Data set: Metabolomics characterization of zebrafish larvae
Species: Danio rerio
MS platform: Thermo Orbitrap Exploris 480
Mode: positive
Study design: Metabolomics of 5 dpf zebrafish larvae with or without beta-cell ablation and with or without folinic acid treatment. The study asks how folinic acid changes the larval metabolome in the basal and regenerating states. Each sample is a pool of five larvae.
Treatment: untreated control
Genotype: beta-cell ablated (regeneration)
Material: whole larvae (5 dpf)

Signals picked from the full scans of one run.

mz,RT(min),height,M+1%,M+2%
332.331,2.90,9.9e5,23,-
328.139,2.93,2.8e6,18,2
166.086,2.93,2.3e6,9,-
180.066,2.93,1.5e6,9,-
345.221,2.94,1.7e6,18,4
280.104,2.94,9.6e5,-,-
295.093,3.02,3.9e6,14,2
275.143,3.06,3.4e6,13,5
388.254,3.07,7.4e5,-,-
279.170,3.08,9.5e5,17,-
298.097,3.12,1.1e6,-,-
344.228,3.14,8.3e5,-,-
392.374,3.19,1.4e6,-,-
375.347,3.22,1.3e6,-,-
300.202,3.23,1.1e6,15,-
239.149,3.25,3.3e6,11,-
256.176,3.25,1.6e6,11,2
212.149,3.34,1.3e6,-,-
217.105,3.34,1.0e6,-,-
195.123,3.36,1.1e7,9,-
428.374,3.36,2.5e6,29,4
281.114,3.36,9.5e5,16,-
151.096,3.48,2.7e6,-,-
168.123,3.48,1.3e6,8,-
85.076,3.49,1.0e6,-,-
790.560,3.53,9.7e5,-,-
450.416,3.54,8.9e5,-,-
456.405,3.55,7.4e5,28,-
568.340,3.57,1.1e7,33,-
570.354,3.57,1.4e6,29,-
338.342,3.61,4.4e6,24,2
826.538,3.61,2.6e6,51,-
342.118,3.61,2.1e6,16,-
85.076,3.61,1.6e6,-,-
542.324,3.69,1.2e6,33,-
522.356,3.70,1.6e7,29,-
550.387,3.70,4.0e6,30,-
520.340,3.70,3.5e6,28,-
438.298,3.70,1.8e6,27,-
220.083,3.74,1.6e6,-,-
524.371,3.75,1.8e7,29,5
526.293,3.75,1.2e6,30,-
124.087,3.75,7.7e5,-,-
510.356,3.77,2.6e6,29,6
496.340,3.81,5.3e7,27,5
124.087,3.81,9.6e5,-,-
578.418,3.81,8.8e5,37,-
709.073,3.81,8.4e5,-,-
81.045,3.83,2.1e6,5,-
713.067,3.83,2.0e6,9,78
711.070,3.83,1.7e6,-,-
717.061,3.83,9.3e5,8,44
552.403,3.84,1.0e6,-,-
508.340,3.87,1.2e6,27,-
494.325,3.87,1.0e6,-,-
810.507,3.91,2.4e6,51,-
480.309,3.91,1.4e6,29,-
254.102,3.92,1.4e6,11,-
170.118,3.92,9.9e5,13,-
482.324,3.94,1.3e7,26,4
295.093,3.94,2.0e6,14,-
468.309,3.94,1.1e6,22,5
85.076,3.97,1.3e6,-,-
852.554,3.98,1.6e7,57,19
454.293,3.98,4.5e6,24,4
222.099,3.99,2.6e7,9,1
275.142,4.00,1.4e6,-,-
294.083,4.01,1.7e6,-,-
85.076,4.03,1.3e6,-,-
280.104,4.08,1.4e6,-,-
168.065,4.08,7.3e5,-,-
195.100,4.14,2.2e6,-,-
829.557,4.14,1.1e6,-,-
828.554,4.19,2.1e6,-,-
836.522,4.31,7.4e6,-,-
878.569,4.32,2.1e7,57,-
97.620,4.32,7.6e5,-,-
81.045,4.34,1.8e6,-,-
880.580,4.41,4.4e6,-,-
837.526,4.41,4.2e6,33,-
779.541,4.41,1.2e6,-,-
591.191,4.43,1.7e6,26,7
194.067,4.43,1.7e6,9,-
218.067,4.43,1.6e6,10,-
236.078,4.45,6.9e7,10,1
296.099,4.45,4.5e7,12,1
278.088,4.45,2.3e7,12,1
208.083,4.45,1.2e6,-,-
223.054,4.45,1.1e6,-,-
237.075,4.45,9.4e5,-,-
81.045,4.48,2.2e6,-,-
313.126,4.49,8.1e5,11,-
295.093,4.50,3.8e6,-,-
81.045,4.55,2.1e6,-,-
192.159,4.58,2.3e6,11,-
111.055,4.62,1.3e6,-,-
778.537,4.63,2.3e6,-,-
855.573,4.63,1.8e6,-,-
124.087,4.66,3.3e6,-,-
85.076,4.66,1.9e6,-,-
